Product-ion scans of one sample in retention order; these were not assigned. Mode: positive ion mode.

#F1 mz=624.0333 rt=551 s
idx|mz|Int.
1|622.029|100
2|540.005|12
3|477.989|5
4|558.014|4
5|455.987|4
6|393.971|3

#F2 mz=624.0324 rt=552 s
idx|mz|Int.
1|622.029|100
2|540.004|13
3|477.988|6
4|558.015|4
5|393.970|4
6|475.992|4

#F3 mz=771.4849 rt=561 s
idx|mz|Int.
1|771.483|100
2|120.078|24
3|213.085|17
4|185.091|15
5|183.080|13
6|181.082|12
7|439.928|11
8|175.116|11
9|245.083|11
10|386.694|10
11|667.336|10
12|112.089|10
13|276.167|10
14|132.081|10
15|128.114|10
16|129.102|10
17|433.043|10
18|480.001|10

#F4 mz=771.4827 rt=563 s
idx|mz|Int.
1|771.483|100
2|184.076|22
3|567.712|13
4|197.146|12
5|634.006|11
6|182.106|11
7|185.092|11
8|159.074|11
9|393.336|11
10|767.106|11
11|123.121|10
12|173.047|10
13|192.135|10
14|247.201|10
15|357.144|10
16|499.736|10
17|730.325|10
18|110.072|10

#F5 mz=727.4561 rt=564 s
idx|mz|Int.
1|727.458|100
2|177.108|10
3|604.649|9
4|129.105|8
5|335.121|8
6|184.073|8
7|399.983|8
8|181.109|8
9|150.067|7
10|647.430|7
11|536.819|7
12|251.923|7
13|274.229|7
14|149.088|7
15|345.875|7
16|463.980|7
17|639.403|6
18|623.902|6

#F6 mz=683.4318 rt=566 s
idx|mz|Int.
1|683.432|100
2|648.260|7
3|213.126|5
4|136.007|5
5|342.317|5
6|463.950|5
7|481.849|5
8|230.126|4
9|149.134|4
10|173.992|4
11|501.813|4
12|136.061|4
13|597.019|4
14|301.271|4
15|485.219|4
16|612.170|4
17|251.148|4
18|335.117|4

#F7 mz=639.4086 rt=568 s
idx|mz|Int.
1|639.406|100
2|184.073|33
3|124.999|8
4|152.058|8
5|185.072|7
6|455.379|7
7|307.084|6
8|169.134|5
9|484.685|5
10|158.198|5
11|328.178|5
12|567.887|5
13|209.134|5
14|451.887|5
15|384.193|5
16|556.041|5
17|556.313|5
18|197.816|4

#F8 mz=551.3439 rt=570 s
idx|mz|Int.
1|551.344|100
2|184.069|25
3|124.996|7
4|301.129|6
5|149.021|6
6|448.265|5
7|109.901|4
8|125.105|3
9|156.072|3
10|159.105|3
11|168.034|3
12|410.302|3
13|465.237|3
14|377.772|3
15|181.057|3
16|152.051|3
17|266.959|3
18|243.119|3

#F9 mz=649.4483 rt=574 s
idx|mz|Int.
1|184.073|100
2|649.445|88
3|185.074|14
4|125.000|12
5|568.968|11
6|425.101|10
7|276.928|9
8|244.036|9
9|491.003|8
10|123.927|8
11|135.026|8
12|153.979|8
13|579.686|8
14|283.185|8
15|308.298|8
16|622.041|8
17|104.042|8
18|515.197|8

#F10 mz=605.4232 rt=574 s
idx|mz|Int.
1|605.421|100
2|184.072|7
3|471.792|3
4|247.976|3
5|419.020|3
6|133.931|3
7|365.141|2
8|423.189|2
9|342.307|2
10|356.911|2
11|136.061|2
12|603.867|2
13|200.926|2
14|369.824|2
15|487.951|2
16|191.898|2
17|331.217|2
18|465.385|2

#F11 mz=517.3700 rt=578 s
idx|mz|Int.
1|517.368|100
2|472.263|7
3|256.974|6
4|310.900|6
5|154.940|6
6|313.140|5
7|321.044|5
8|370.180|5
9|177.995|5
10|344.844|5
11|356.971|5
12|157.856|5
13|185.089|5
14|343.200|5
15|457.154|5
16|510.210|5
17|512.984|5
18|257.060|5

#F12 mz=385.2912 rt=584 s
idx|mz|Int.
1|385.291|100
2|321.208|13
3|136.063|8
4|284.244|6
5|250.219|6
6|324.255|6
7|202.049|6
8|169.978|5
9|285.108|5
10|339.216|5
11|178.984|5
12|266.856|5
13|376.247|5
14|272.881|5
15|287.153|5
16|247.129|5
17|210.984|4
18|324.794|4

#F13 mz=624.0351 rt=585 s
idx|mz|Int.
1|622.029|100
2|540.005|12
3|558.014|5
4|477.988|5
5|475.992|3
6|393.970|3

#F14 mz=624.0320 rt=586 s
idx|mz|Int.
1|622.029|100
2|540.005|12
3|477.988|5
4|558.015|5
5|393.970|4
6|475.992|3
7|624.032|3

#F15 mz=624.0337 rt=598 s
idx|mz|Int.
1|622.029|100
2|540.004|16
3|477.987|5
4|475.993|5
5|558.015|4
6|393.970|4
7|624.033|4
8|455.987|4
9|413.974|3

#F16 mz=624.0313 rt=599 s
idx|mz|Int.
1|622.029|100
2|540.006|14
3|477.988|6
4|558.016|4
5|393.969|4
6|475.992|3
7|455.988|3

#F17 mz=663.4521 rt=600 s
idx|mz|Int.
1|184.073|100
2|622.025|52
3|540.001|16
4|98.127|9
5|536.810|9
6|191.144|8
7|398.914|8
8|423.074|8
9|488.324|8
10|133.088|8
11|250.043|8
12|226.193|8
13|496.108|8
14|370.914|8
15|524.652|7
16|610.578|7
17|182.119|7
18|406.910|7

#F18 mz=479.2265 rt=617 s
idx|mz|Int.
1|479.226|100
2|298.008|5
3|184.072|3
4|301.243|3
5|416.213|3
6|60.076|3
7|237.157|3
8|127.007|3
9|233.258|3
10|341.041|3
11|153.021|3
12|314.919|3
13|458.179|3
14|309.178|3
15|343.730|3
16|181.018|3
17|236.090|3
18|260.241|3

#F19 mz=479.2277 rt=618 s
idx|mz|Int.
1|479.229|100
2|249.908|7
3|229.009|6
4|232.060|6
5|141.129|6
6|284.944|6
7|462.781|6
8|149.029|6
9|400.794|6
10|199.130|5
11|299.868|5
12|300.970|5
13|328.044|5
14|142.998|5
15|163.807|5
16|304.817|5
17|184.071|5
18|429.295|5

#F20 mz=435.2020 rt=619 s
idx|mz|Int.
1|435.201|100
2|277.103|22
3|163.014|11
4|331.836|11
5|206.981|11
6|236.872|10
7|284.300|10
8|269.115|10
9|321.247|10
10|361.182|9
11|214.076|9
12|260.957|9
13|313.796|9
14|247.254|9
15|79.939|9
16|244.884|9
17|317.878|9
18|141.969|9

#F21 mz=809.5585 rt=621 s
idx|mz|Int.
1|809.560|100
2|184.073|73
3|137.080|16
4|461.653|15
5|130.825|15
6|145.014|14
7|314.228|14
8|564.326|13
9|208.118|13
10|314.164|13
11|242.003|12
12|332.125|12
13|676.410|12
14|146.983|12
15|599.420|12
16|99.045|12
17|173.055|12
18|705.343|12

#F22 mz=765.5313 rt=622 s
idx|mz|Int.
1|765.533|100
2|184.074|47
3|285.171|9
4|238.954|8
5|157.095|7
6|523.428|7
7|133.086|7
8|185.114|7
9|219.988|7
10|304.190|7
11|622.185|7
12|154.124|7
13|344.154|7
14|219.202|7
15|497.251|7
16|285.290|7
17|240.022|6
18|283.261|6

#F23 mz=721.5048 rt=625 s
idx|mz|Int.
1|721.503|100
2|184.073|27
3|325.174|8
4|508.299|7
5|153.070|7
6|264.850|7
7|377.227|7
8|185.073|6
9|401.710|6
10|416.225|6
11|463.701|6
12|169.059|6
13|277.087|6
14|667.901|6
15|425.802|6
16|564.071|6
17|641.858|6
18|655.003|6

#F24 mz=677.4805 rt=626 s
idx|mz|Int.
1|677.479|100
2|184.073|11
3|331.916|3
4|484.326|3
5|283.257|3
6|397.193|3
7|303.192|3
8|234.048|3
9|153.059|3
10|494.394|3
11|395.018|3
12|129.099|3
13|477.756|3
14|367.035|3
15|158.969|3
16|268.043|3
17|327.138|3
18|544.830|3

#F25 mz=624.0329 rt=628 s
idx|mz|Int.
1|622.029|100
2|540.006|11
3|477.989|5
4|558.016|4
5|475.993|3

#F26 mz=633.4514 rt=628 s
idx|mz|Int.
1|633.455|100
2|307.112|6
3|407.881|5
4|505.355|5
5|249.013|5
6|504.833|4
7|517.094|4
8|522.242|4
9|201.129|4
10|214.079|4
11|356.206|4
12|586.343|4
13|294.959|4
14|353.263|4
15|317.163|4
16|462.756|4
17|184.895|4
18|445.034|4

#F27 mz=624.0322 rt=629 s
idx|mz|Int.
1|622.030|100
2|540.005|15
3|477.988|6
4|558.016|4
5|393.970|4
6|475.994|3

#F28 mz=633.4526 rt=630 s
idx|mz|Int.
1|633.450|100
2|210.903|6
3|298.864|6
4|464.815|6
5|135.028|6
6|202.021|5
7|259.082|5
8|339.938|5
9|490.263|5
10|603.584|5
11|266.934|5
12|407.789|5
13|205.158|5
14|406.133|5
15|217.965|5
16|381.754|5
17|391.938|5
18|174.993|5

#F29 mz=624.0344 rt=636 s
idx|mz|Int.
1|622.029|100
2|540.006|12
3|558.015|5
4|477.988|5
5|455.988|4
6|393.970|4

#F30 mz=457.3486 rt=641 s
idx|mz|Int.
1|457.349|100
2|261.921|5
3|156.138|5
4|313.274|5
5|329.284|5
6|163.017|5
7|241.033|5
8|256.007|5
9|333.028|5
10|239.108|5
11|188.008|5
12|225.050|5
13|102.946|5
14|113.000|5
15|155.012|5
16|235.779|5
17|260.120|5
18|273.943|5

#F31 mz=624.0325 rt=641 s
idx|mz|Int.
1|622.029|100
2|540.005|14
3|477.989|5
4|558.015|4
5|393.969|4
6|455.988|3

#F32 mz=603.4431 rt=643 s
idx|mz|Int.
1|603.443|100
2|197.951|8
3|125.030|8
4|259.886|8
5|402.009|8
6|414.973|8
7|516.922|8
8|183.040|8
9|247.201|8
10|327.152|8
11|415.954|8
12|536.709|7
13|189.007|7
14|317.928|7
15|321.201|7
16|152.058|7
17|405.036|7
18|412.180|7

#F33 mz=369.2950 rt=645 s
idx|mz|Int.
1|369.297|100
2|189.005|15
3|213.001|13
4|196.020|13
5|165.163|12
6|208.024|11
7|134.101|11
8|155.035|11
9|161.976|11
10|357.227|11
11|191.144|10
12|244.088|10
13|325.849|10
14|147.993|10
15|217.035|10
16|245.037|10
17|305.140|10
18|267.796|9

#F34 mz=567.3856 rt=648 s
idx|mz|Int.
1|567.385|100
2|403.082|18
3|198.998|13
4|310.014|13
5|215.133|12
6|318.999|12
7|478.039|11
8|276.932|11
9|132.997|11
10|237.905|11
11|299.142|10
12|425.310|10
13|474.971|10
14|374.168|10
15|348.019|10
16|160.059|10
17|385.081|10
18|395.247|10

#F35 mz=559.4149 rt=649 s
idx|mz|Int.
1|559.418|100
2|363.794|7
3|383.200|6
4|358.050|5
5|401.236|5
6|265.116|5
7|133.065|5
8|486.871|5
9|200.068|5
10|184.889|4
11|383.029|4
12|520.367|4
13|557.073|4
14|151.114|4
15|421.767|4
16|195.031|4
17|97.128|4
18|179.116|4

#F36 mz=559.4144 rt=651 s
idx|mz|Int.
1|559.418|100
2|283.925|11
3|156.078|10
4|144.012|9
5|223.199|9
6|151.011|9
7|170.006|9
8|94.955|8
9|285.088|8
10|162.092|8
11|305.102|8
12|254.936|8
13|299.122|8
14|304.186|8
15|320.111|8
16|104.077|8
17|369.839|8
18|177.092|8

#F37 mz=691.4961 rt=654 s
idx|mz|Int.
1|691.498|100
2|367.190|17
3|105.073|15
4|184.071|15
5|173.076|15
6|393.108|14
7|550.286|13
8|603.833|13
9|338.101|13
10|112.056|13
11|606.870|12
12|330.743|12
13|381.804|12
14|492.665|11
15|187.107|11
16|614.721|11
17|365.143|11
18|383.877|11

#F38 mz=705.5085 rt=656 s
idx|mz|Int.
1|705.509|100
2|184.074|42
3|376.305|7
4|190.949|6
5|377.243|6
6|201.163|5
7|229.277|5
8|621.332|5
9|235.022|5
10|274.232|5
11|377.324|5
12|200.189|4
13|264.951|4
14|376.239|4
15|400.218|4
16|340.284|4
17|382.173|4
18|495.134|4

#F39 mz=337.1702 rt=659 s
idx|mz|Int.
1|170.998|100
2|199.003|65
3|189.009|64
4|174.989|58
5|185.010|57
6|165.021|55
7|164.998|49
8|143.001|47
9|187.008|47
10|225.042|46
11|203.022|45
12|184.990|44
13|140.988|42
14|169.014|42
15|176.988|40
16|131.003|37
17|186.983|34
18|182.997|33

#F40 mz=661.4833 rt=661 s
idx|mz|Int.
1|661.485|100
2|439.012|5
3|127.141|4
4|175.121|4
5|382.301|4
6|428.982|4
7|412.927|4
8|220.885|3
9|147.077|3
10|226.851|3
11|76.101|3
12|409.211|3
13|504.917|3
14|230.145|3
15|308.696|3
16|337.202|3
17|405.942|3
18|546.362|3

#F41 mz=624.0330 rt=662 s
idx|mz|Int.
1|622.029|100
2|540.006|12
3|477.989|6
4|558.015|4
5|475.991|3
6|393.969|3

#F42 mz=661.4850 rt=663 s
idx|mz|Int.
1|661.484|100
2|483.535|6
3|361.137|5
4|598.623|4
5|196.942|4
6|531.302|4
7|110.072|4
8|436.732|4
9|162.905|3
10|295.103|3
11|481.448|3
12|176.112|3
13|498.222|3
14|276.955|3
15|282.072|3
16|255.215|3
17|387.218|3
18|409.251|3

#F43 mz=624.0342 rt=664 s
idx|mz|Int.
1|622.029|100
2|540.006|13
3|558.014|6
4|477.990|6
5|393.970|4
6|455.986|4
7|475.994|3

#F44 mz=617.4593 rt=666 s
idx|mz|Int.
1|617.457|100
2|540.004|28
3|477.984|13
4|558.011|11
5|331.955|9
6|455.984|8
7|475.991|7
8|393.962|6
9|269.934|6
10|139.033|5
11|158.967|5
12|515.658|5
13|247.933|4
14|413.978|4
15|552.984|4
16|395.968|4
17|474.949|4
18|151.150|4

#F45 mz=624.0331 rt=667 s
idx|mz|Int.
1|622.029|100
2|540.005|13
3|477.989|6
4|558.017|5
5|455.987|4
6|413.976|4
7|475.992|4
8|393.971|4

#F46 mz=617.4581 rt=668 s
idx|mz|Int.
1|617.459|100
2|540.004|17
3|558.015|6
4|455.989|5
5|393.973|5
6|477.988|4
7|349.965|4
8|457.985|4
9|247.934|4
10|289.938|4
11|475.990|3
12|351.958|3
13|329.958|3
14|391.974|3
15|343.115|3
16|248.918|3
17|475.678|3
18|155.083|3

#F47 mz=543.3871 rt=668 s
idx|mz|Int.
1|543.383|100
2|154.999|7
3|183.013|7
4|315.972|7
5|219.067|6
6|395.875|6
7|310.771|6
8|195.061|6
9|351.767|6
10|160.971|6
11|393.080|6
12|398.800|6
13|429.057|6
14|222.149|6
15|287.136|6
16|417.862|6
17|285.025|6
18|323.825|6

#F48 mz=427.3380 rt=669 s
idx|mz|Int.
1|427.338|100
2|70.929|11
3|309.797|10
4|339.176|9
5|130.065|9
6|216.032|9
7|214.003|9
8|180.024|9
9|270.219|8
10|373.396|8
11|291.104|8
12|353.110|8
13|207.030|8
14|212.022|8
15|215.880|8
16|172.992|8
17|138.008|8
18|311.065|7

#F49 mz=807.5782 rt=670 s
idx|mz|Int.
1|807.582|100
2|184.073|26
3|700.058|8
4|712.308|7
5|620.605|7
6|457.716|7
7|585.612|6
8|524.753|6
9|400.222|6
10|254.971|6
11|640.963|6
12|141.902|6
13|152.054|5
14|157.060|5
15|262.124|5
16|433.478|5
17|127.144|5
18|367.024|5

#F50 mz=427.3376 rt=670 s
idx|mz|Int.
1|427.338|100
2|214.038|9
3|295.222|7
4|184.026|7
5|253.197|7
6|278.953|6
7|196.129|6
8|301.164|6
9|171.024|6
10|115.952|6
11|187.929|6
12|193.021|6
13|213.902|6
14|154.036|6
15|187.017|6
16|328.755|6
17|411.406|6
18|334.237|6

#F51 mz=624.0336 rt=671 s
idx|mz|Int.
1|622.029|100
2|540.005|12
3|477.988|6
4|558.016|5
5|475.994|3

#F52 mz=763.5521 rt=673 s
idx|mz|Int.
1|184.073|100
2|763.554|52
3|185.076|11
4|577.516|4
5|581.856|4
6|760.604|4
7|185.100|4
8|603.921|4
9|50.050|4
10|180.986|4
11|284.119|4
12|603.057|4
13|125.000|3
14|135.100|3
15|167.139|3
16|97.098|3
17|239.237|3
18|270.120|3

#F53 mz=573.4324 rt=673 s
idx|mz|Int.
1|573.431|100
2|346.981|5
3|377.741|4
4|440.404|4
5|241.938|4
6|491.135|4
7|281.118|4
8|378.777|4
9|321.211|4
10|460.702|4
11|332.031|4
12|563.156|4
13|152.058|4
14|174.089|4
15|197.945|4
16|188.013|4
17|276.948|4
18|505.333|4

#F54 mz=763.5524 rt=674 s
idx|mz|Int.
1|184.073|100
2|763.552|93
3|185.075|10
4|577.508|6
5|183.977|4
6|299.146|4
7|463.107|4
8|340.198|4
9|645.989|3
10|578.519|3
11|582.652|3
12|654.663|3
13|382.099|3
14|702.405|3
15|124.890|3
16|141.129|3
17|124.999|3
18|589.572|3

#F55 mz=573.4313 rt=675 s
idx|mz|Int.
1|573.431|100
2|565.711|4
3|193.161|4
4|502.682|4
5|299.173|3
6|136.061|3
7|254.866|3
8|258.845|3
9|347.822|3
10|360.880|3
11|204.146|3
12|424.429|3
13|160.975|3
14|223.104|3
15|433.395|3
16|561.916|3
17|292.234|3
18|335.128|3

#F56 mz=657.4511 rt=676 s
idx|mz|Int.
1|657.454|100
2|236.038|12
3|317.152|10
4|237.834|10
5|95.087|9
6|313.179|9
7|411.184|9
8|570.871|9
9|226.083|9
10|160.018|9
11|359.172|9
12|373.987|9
13|434.260|8
14|577.683|8
15|355.003|8
16|483.426|8
17|97.098|8
18|412.382|8

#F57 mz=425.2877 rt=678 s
idx|mz|Int.
1|425.290|100
2|331.216|24
3|313.205|22
4|423.252|15
5|295.194|14
6|381.250|14
7|382.255|14
8|332.216|13
9|113.979|10
10|95.082|10
11|341.198|10
12|167.994|9
13|155.019|9
14|253.103|9
15|262.863|9
16|127.070|9
17|97.048|9
18|113.100|9

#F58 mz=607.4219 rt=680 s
idx|mz|Int.
1|351.225|100
2|310.158|74
3|329.179|60
4|309.274|48
5|311.163|46
6|347.187|46
7|184.019|37
8|352.228|36
9|212.048|36
10|142.009|35
11|188.010|33
12|313.165|30
13|170.004|29
14|226.068|26
15|312.172|24
16|115.954|24
17|173.997|23
18|310.276|21

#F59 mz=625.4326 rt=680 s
idx|mz|Int.
1|622.026|100
2|623.029|39
3|540.003|18
4|477.985|10
5|558.015|9
6|541.006|6
7|455.985|6
8|475.993|4
9|331.952|4
10|393.968|4
11|413.975|3

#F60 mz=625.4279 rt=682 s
idx|mz|Int.
1|622.021|100
2|623.024|39
3|539.999|13
4|477.982|6
5|541.000|5
6|393.964|5
7|558.011|4
8|475.988|4
9|455.983|3
10|331.950|3
11|559.013|3

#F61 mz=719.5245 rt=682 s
idx|mz|Int.
1|719.524|100
2|184.072|22
3|185.075|4
4|57.061|3
5|409.092|3
6|388.275|3
7|683.407|3
8|699.337|3
9|312.167|3
10|213.954|3
11|259.267|3
12|375.141|3
13|264.259|3
14|225.118|2
15|381.295|2
16|566.264|2
17|221.175|2
18|379.775|2

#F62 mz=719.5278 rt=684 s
idx|mz|Int.
1|719.527|100
2|184.074|30
3|271.121|6
4|331.953|6
5|135.119|5
6|287.824|5
7|393.428|5
8|124.999|5
9|411.499|5
10|129.100|5
11|543.293|5
12|151.078|5
13|176.958|5
14|186.089|5
15|537.428|5
16|717.337|5
17|508.669|4
18|296.156|4

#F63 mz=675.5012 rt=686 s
idx|mz|Int.
1|675.501|100
2|182.022|3
3|338.189|3
4|129.102|3
5|535.838|3
6|303.819|3
7|375.218|3
8|446.116|3
9|133.097|3
10|507.300|3
11|583.626|3
12|361.209|3
13|382.874|3
14|483.364|3
15|142.998|3
16|349.303|3
17|184.073|3
18|386.788|3

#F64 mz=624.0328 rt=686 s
idx|mz|Int.
1|622.029|100
2|540.005|15
3|477.988|6
4|475.992|5
5|455.986|4
6|558.016|4
7|393.970|4

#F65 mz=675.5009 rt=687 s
idx|mz|Int.
1|675.500|100
2|184.071|4
3|209.980|3
4|133.061|3
5|160.988|2
6|269.020|2
7|220.000|2
8|152.059|2
9|321.237|2
10|186.070|2
11|259.248|2
12|307.238|2
13|334.179|2
14|565.129|2
15|199.155|2
16|390.919|2
17|445.306|2
18|141.971|2

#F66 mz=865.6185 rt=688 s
idx|mz|Int.
1|865.618|100
2|370.241|8
3|397.241|8
4|115.061|7
5|688.217|7
6|252.928|7
7|508.434|7
8|862.707|7
9|152.152|7
10|600.384|7
11|246.183|7
12|184.070|7
13|254.124|7
14|609.802|6
15|627.367|6
16|417.215|6
17|136.072|6
18|277.213|6

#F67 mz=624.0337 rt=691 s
idx|mz|Int.
1|622.029|100
2|540.005|12
3|558.016|5
4|393.969|5
5|477.988|4
6|475.992|3
7|624.034|3

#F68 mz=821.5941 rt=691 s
idx|mz|Int.
1|821.595|100
2|184.073|15
3|440.754|7
4|136.059|6
5|460.433|6
6|817.565|6
7|622.988|6
8|231.098|6
9|324.841|6
10|475.977|6
11|674.287|5
12|387.770|5
13|555.020|5
14|352.300|5
15|423.021|5
16|430.788|5
17|138.053|5
18|530.025|5

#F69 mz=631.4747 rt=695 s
idx|mz|Int.
1|631.474|100
2|355.188|6
3|334.160|6
4|332.255|5
5|339.215|4
6|266.860|4
7|252.080|4
8|336.174|4
9|327.234|4
10|51.962|4
11|125.143|3
12|296.939|3
13|129.959|3
14|166.087|3
15|519.352|3
16|240.077|3
17|251.078|3
18|291.223|3

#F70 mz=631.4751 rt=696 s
idx|mz|Int.
1|631.474|100
2|336.173|6
3|301.140|3
4|355.193|3
5|629.420|3
6|209.126|3
7|337.175|3
8|351.251|3
9|279.073|3
10|427.272|2
11|587.711|2
12|484.996|2
13|162.910|2
14|215.226|2
15|514.823|2
16|145.867|2
17|371.286|2
18|238.064|2

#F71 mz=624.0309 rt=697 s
idx|mz|Int.
1|622.029|100
2|540.004|15
3|477.989|6
4|475.992|4
5|558.016|4
6|455.985|3
7|393.968|3

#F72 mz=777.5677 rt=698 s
idx|mz|Int.
1|777.566|100
2|184.072|20
3|591.528|6
4|129.108|5
5|255.114|4
6|133.088|4
7|101.071|4
8|690.539|4
9|625.974|4
10|678.300|4
11|338.301|4
12|207.204|4
13|388.204|4
14|185.074|3
15|366.144|3
16|603.115|3
17|175.132|3
18|129.067|3

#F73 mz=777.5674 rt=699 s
idx|mz|Int.
1|777.569|100
2|184.074|14
3|134.035|4
4|591.534|4
5|116.070|4
6|587.923|4
7|729.900|4
8|775.618|4
9|267.259|3
10|717.132|3
11|185.095|3
12|391.997|3
13|137.134|3
14|185.076|3
15|773.810|3
16|171.200|3
17|372.209|3
18|315.805|3

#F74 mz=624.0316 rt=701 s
idx|mz|Int.
1|622.029|100
2|540.005|14
3|477.988|6
4|558.016|6
5|475.992|4

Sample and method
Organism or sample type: Homo sapiens
Instrument: maXis
Study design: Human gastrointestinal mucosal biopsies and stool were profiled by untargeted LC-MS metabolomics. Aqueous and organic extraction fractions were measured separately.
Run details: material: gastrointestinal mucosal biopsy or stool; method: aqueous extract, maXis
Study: Human dataset
Repository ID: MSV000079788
